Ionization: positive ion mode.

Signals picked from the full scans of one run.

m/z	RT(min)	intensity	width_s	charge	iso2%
677.558	8.42	3.2e3	10	-	-
872.537	8.43	6.6e3	21	-	-
166.104	8.43	4.9e3	10	-	-
516.389	8.43	2.9e3	20	-	-
821.526	8.43	2.9e3	20	-	-
584.260	8.43	2.4e3	3	-	-
299.139	8.44	4.8e3	3	-	-
745.558	8.45	3.5e3	15	-	-
776.585	8.45	7.5e3	4	1	-
873.541	8.45	3.2e3	15	-	-
782.851	8.47	1.7e4	15	-	-
744.556	8.47	1.0e4	59	-	-
166.107	8.47	4.3e3	3	-	-
737.515	8.47	5.7e3	4	1	-
818.602	8.47	3.6e3	20	-	-
605.442	8.47	2.7e3	4	-	-
516.384	8.48	2.8e3	5	-	-
567.376	8.48	6.4e3	3	1	10
149.081	8.50	4.8e3	90	-	-
693.490	8.50	9.4e3	5	1	9
209.203	8.51	1.7e4	2	-	-
284.296	8.51	1.4e4	2	1	-
312.327	8.51	7.5e3	1	-	-
132.055	8.51	2.8e3	1	-	-
382.318	8.51	2.4e3	35	-	-
745.551	8.51	3.3e3	4	-	-
354.284	8.52	5.1e3	29	1	-
248.059	8.52	3.3e3	2	-	-
721.643	8.52	2.8e3	4	1	-
236.073	8.52	5.4e3	22	-	-
471.333	8.52	4.1e3	64	-	-
628.515	8.52	3.9e3	4	1	-
229.142	8.53	8.1e3	7	-	-
512.429	8.53	7.4e3	4	1	-
217.107	8.53	6.6e3	6	-	-
584.488	8.53	6.2e3	4	1	-
427.304	8.53	6.2e3	96	-	-
540.461	8.53	5.5e3	4	1	-
166.104	8.53	4.8e3	3	-	-
383.278	8.53	4.1e3	5	-	-
230.144	8.53	2.3e3	2	-	-
685.435	8.53	1.1e4	12	1	12
473.361	8.53	8.4e3	5	1	-
873.537	8.53	2.6e3	7	-	-
271.154	8.53	2.6e3	7	-	-
778.534	8.53	2.3e3	8	1	-
472.365	8.54	4.2e3	13	-	-
607.387	8.55	3.2e3	12	-	-
261.130	8.55	7.1e3	90	-	-
705.585	8.58	3.3e3	11	-	-
217.107	8.58	7.0e3	7	-	-
560.417	8.58	2.3e3	14	-	-
149.023	8.60	1.3e4	3	-	-
429.241	8.60	6.3e3	4	1	11
413.474	8.60	1.9e4	2	1	-
121.028	8.60	3.9e3	4	-	-
167.033	8.60	3.4e3	5	-	-
792.585	8.61	1.0e4	13	1	-
638.605	8.61	9.2e3	4	1	11
166.107	8.61	5.1e3	12	-	-
230.144	8.61	2.4e3	3	-	-
217.104	8.62	6.9e3	14	-	-
230.141	8.62	3.1e3	15	-	-
162.102	8.62	2.9e3	174	-	-
229.142	8.64	7.8e3	5	-	-
357.137	8.64	7.3e3	113	-	-
248.059	8.65	3.7e3	2	1	-
218.151	8.65	2.5e3	31	-	-
164.119	8.65	2.5e3	137	-	-
814.569	8.65	6.5e3	12	1	19
401.343	8.65	3.4e3	3	1	-
425.215	8.66	5.8e3	39	1	-
220.026	8.66	5.2e3	11	-	-
401.336	8.66	3.2e3	3	-	-
626.395	8.66	2.7e3	28	1	-
383.204	8.67	3.5e3	32	-	-
279.092	8.67	1.4e4	20	-	-
459.302	8.67	1.1e4	3	1	-
403.239	8.67	4.0e3	3	1	-
481.283	8.67	3.9e3	2	1	-
347.175	8.67	2.4e3	3	-	-
504.362	8.68	4.3e3	4	1	-
166.103	8.74	4.7e3	4	-	-
338.673	8.76	9.6e3	2	-	-
303.305	8.76	3.6e3	3	1	-
550.628	8.80	1.3e4	4	1	7
807.568	8.80	1.8e4	18	-	-
754.534	8.82	1.0e4	22	-	-
354.288	8.84	3.2e3	3	-	-
312.327	8.84	1.2e4	4	1	-
755.538	8.84	4.0e3	21	-	-
788.621	8.85	2.5e3	3	-	-
166.102	8.86	4.4e3	7	-	-
441.296	8.87	5.7e3	8	1	-
419.314	8.88	3.7e3	7	1	-
229.142	8.91	6.6e3	8	-	-
217.107	8.93	5.7e3	3	-	-
560.503	8.95	8.9e3	7	1	-
229.139	8.95	5.6e3	2	-	-
520.509	8.96	1.9e4	6	1	-
284.298	9.00	1.5e4	3	-	-
209.203	9.00	1.4e4	2	-	-
332.335	9.00	9.8e3	2	-	-
393.214	9.00	7.3e3	2	-	-
141.002	9.00	6.2e3	2	-	-
310.312	9.00	6.2e3	2	-	-
167.994	9.00	4.2e3	2	-	-
132.055	9.00	4.0e3	2	-	-
316.929	9.00	3.2e3	2	-	-
133.064	9.00	2.8e3	21	-	-
382.317	9.00	2.5e3	1	-	-
318.929	9.00	2.5e3	2	-	-
166.106	9.01	4.5e3	11	-	-
706.537	9.02	4.0e3	17	1	-
270.279	9.02	2.6e3	4	-	-
229.139	9.02	6.3e3	2	-	-
149.931	9.02	3.8e3	107	-	-
279.092	9.03	8.2e3	15	-	-
354.282	9.03	2.9e3	6	-	-
525.358	9.05	1.1e4	2	1	8
220.023	9.05	5.1e3	3	-	-
503.375	9.05	6.8e3	3	1	14
226.160	9.06	2.9e3	4	-	-
455.313	9.06	2.7e3	7	-	-
217.107	9.07	6.1e3	3	-	-
147.932	9.07	3.6e3	86	-	-
166.106	9.08	4.2e3	2	-	-
781.554	9.09	1.6e4	26	-	-
229.142	9.11	6.6e3	3	-	-
248.055	9.14	3.8e3	103	1	-
734.569	9.14	3.8e3	39	-	-
354.283	9.15	2.3e3	11	-	-
229.139	9.17	6.2e3	5	-	-
270.279	9.18	3.2e3	8	-	-
832.579	9.20	3.1e3	31	1	-
795.606	9.21	2.8e3	16	-	-
794.605	9.23	6.0e3	18	-	-
220.023	9.24	5.1e3	10	1	-
816.585	9.25	3.4e3	22	-	-
270.279	9.27	3.3e3	7	-	-
366.373	9.32	2.8e3	4	1	-
236.073	9.32	4.1e3	30	-	-
220.026	9.33	4.9e3	17	-	-
354.286	9.34	2.3e3	25	-	-
768.589	9.34	7.0e3	17	1	-
229.139	9.35	7.1e3	5	-	-
790.565	9.35	4.1e3	18	-	-
123.091	9.40	1.1e4	142	-	-
229.142	9.43	8.1e3	5	-	-
109.076	9.46	4.9e3	163	-	-
429.368	9.47	2.5e3	3	1	-
125.084	9.48	1.8e4	80	-	-
229.139	9.48	7.8e3	3	-	-
279.092	9.48	8.5e3	38	-	-
137.107	9.50	3.5e3	142	-	-
230.141	9.50	2.4e3	8	-	-
284.297	9.50	1.8e4	2	-	-
209.203	9.50	1.6e4	2	-	-
310.312	9.50	7.1e3	2	-	-
280.098	9.50	6.6e3	2	-	-
393.216	9.50	5.2e3	2	-	-
167.995	9.50	4.8e3	2	-	-
316.932	9.50	4.0e3	2	-	-
302.080	9.50	2.3e3	1	-	-
756.548	9.51	2.5e3	73	-	-
125.084	9.52	1.8e4	66	-	-
229.142	9.52	8.3e3	4	-	-
166.106	9.53	5.6e3	19	-	-
236.073	9.54	4.2e3	17	-	-
540.535	9.55	3.0e3	8	1	-
220.023	9.57	5.5e3	11	-	-
569.365	9.57	1.6e4	4	1	13
531.642	9.57	1.5e4	3	1	-
553.816	9.57	7.9e3	2	-	-
220.026	9.60	5.1e3	4	-	-
229.142	9.65	8.0e3	4	-	-
746.571	9.66	2.9e3	8	1	12
229.139	9.67	8.0e3	8	-	-
166.103	9.68	5.0e3	6	-	-
834.591	9.76	2.8e3	15	-	-
429.369	9.76	3.5e3	4	1	-
429.373	9.77	3.5e3	5	1	-
810.597	9.77	1.5e4	38	-	-
811.602	9.79	6.3e3	35	-	-
783.561	9.80	4.7e3	4	-	-
230.141	9.81	2.3e3	7	-	-
217.104	9.81	9.0e3	81	-	-
166.106	9.81	5.4e3	35	-	-
832.581	9.82	1.4e4	19	1	-
229.142	9.84	8.4e3	7	-	-
236.073	9.86	4.5e3	5	-	-
766.572	9.90	4.0e3	18	-	-
416.365	9.91	5.3e3	5	1	-
744.589	9.91	4.5e3	24	1	-
738.548	9.93	3.0e3	5	-	-
236.073	9.97	4.4e3	4	-	-
332.334	10.00	1.1e4	2	-	-
280.098	10.00	8.3e3	1	-	-
312.326	10.00	7.3e3	2	-	-
393.214	10.00	7.2e3	3	-	-
